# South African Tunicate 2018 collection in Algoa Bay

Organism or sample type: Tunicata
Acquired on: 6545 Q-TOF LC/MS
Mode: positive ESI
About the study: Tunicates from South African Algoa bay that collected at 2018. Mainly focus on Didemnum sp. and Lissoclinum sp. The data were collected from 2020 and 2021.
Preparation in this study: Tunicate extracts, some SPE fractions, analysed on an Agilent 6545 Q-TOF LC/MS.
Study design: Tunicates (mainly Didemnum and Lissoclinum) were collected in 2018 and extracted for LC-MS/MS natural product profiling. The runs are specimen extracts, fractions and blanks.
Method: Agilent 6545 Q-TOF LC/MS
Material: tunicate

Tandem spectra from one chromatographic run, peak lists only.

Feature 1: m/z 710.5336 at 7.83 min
104.105 (2) 127.149 (2) 184.073 (100) 185.076 (5)
277.144 (2) 283.264 (2) 653.405 (2) 678.507 (23)
679.509 (13) 680.510 (3)

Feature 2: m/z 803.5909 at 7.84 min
184.073 (100) 185.077 (3) 803.589 (35)

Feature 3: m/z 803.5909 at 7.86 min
184.073 (100) 185.076 (6) 803.590 (35)

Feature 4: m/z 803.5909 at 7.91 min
104.107 (3) 168.077 (3) 184.073 (100) 185.075 (9)
788.557 (4) 803.590 (32)

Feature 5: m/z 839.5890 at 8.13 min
86.098 (6) 87.100 (4) 125.095 (1) 184.039 (1)
184.073 (38) 269.153 (2) 368.278 (1) 497.375 (1)
586.191 (1) 656.521 (17) 657.523 (5) 722.332 (1)
769.513 (1) 780.450 (2) 780.513 (42) 781.519 (29)
782.525 (7) 783.478 (2) 783.526 (1) 795.568 (1)
796.585 (2) 798.548 (1) 807.575 (1) 808.543 (2)
810.614 (2) 822.567 (3) 824.570 (2) 839.588 (100)

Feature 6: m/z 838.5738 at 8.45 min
86.097 (14) 168.076 (2) 184.073 (100) 185.077 (5)
655.491 (3) 655.545 (2) 656.522 (70) 657.526 (27)
658.529 (6) 780.512 (14) 781.518 (6)

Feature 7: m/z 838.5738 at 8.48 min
86.095 (7) 104.109 (4) 120.942 (4) 124.998 (4)
184.073 (100) 185.077 (9) 263.161 (3) 379.215 (3)
614.586 (2) 656.521 (30) 657.518 (3) 671.495 (2)
722.445 (2) 779.474 (4) 780.517 (67) 781.474 (4)
781.516 (25) 782.520 (8) 794.573 (2) 797.574 (2)
808.528 (3) 820.584 (4) 821.585 (3) 822.555 (2)
823.628 (3)

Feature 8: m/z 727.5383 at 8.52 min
86.097 (4) 149.133 (2) 184.073 (100) 185.077 (8)
283.226 (2) 446.325 (4) 668.465 (2) 727.537 (18)

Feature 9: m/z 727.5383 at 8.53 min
67.055 (2) 79.054 (2) 85.028 (11) 86.095 (13)
93.069 (2) 95.085 (4) 104.108 (2) 124.998 (4)
184.073 (100) 185.077 (7) 390.264 (3)

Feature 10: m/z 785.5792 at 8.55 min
55.053 (2) 168.080 (4) 184.073 (100) 185.076 (13)
769.560 (3) 785.575 (24)

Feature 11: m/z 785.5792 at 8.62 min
184.073 (100) 185.077 (3) 785.577 (27)

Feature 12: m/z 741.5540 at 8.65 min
86.096 (6) 184.074 (100) 185.076 (9) 488.276 (3)
741.554 (25)
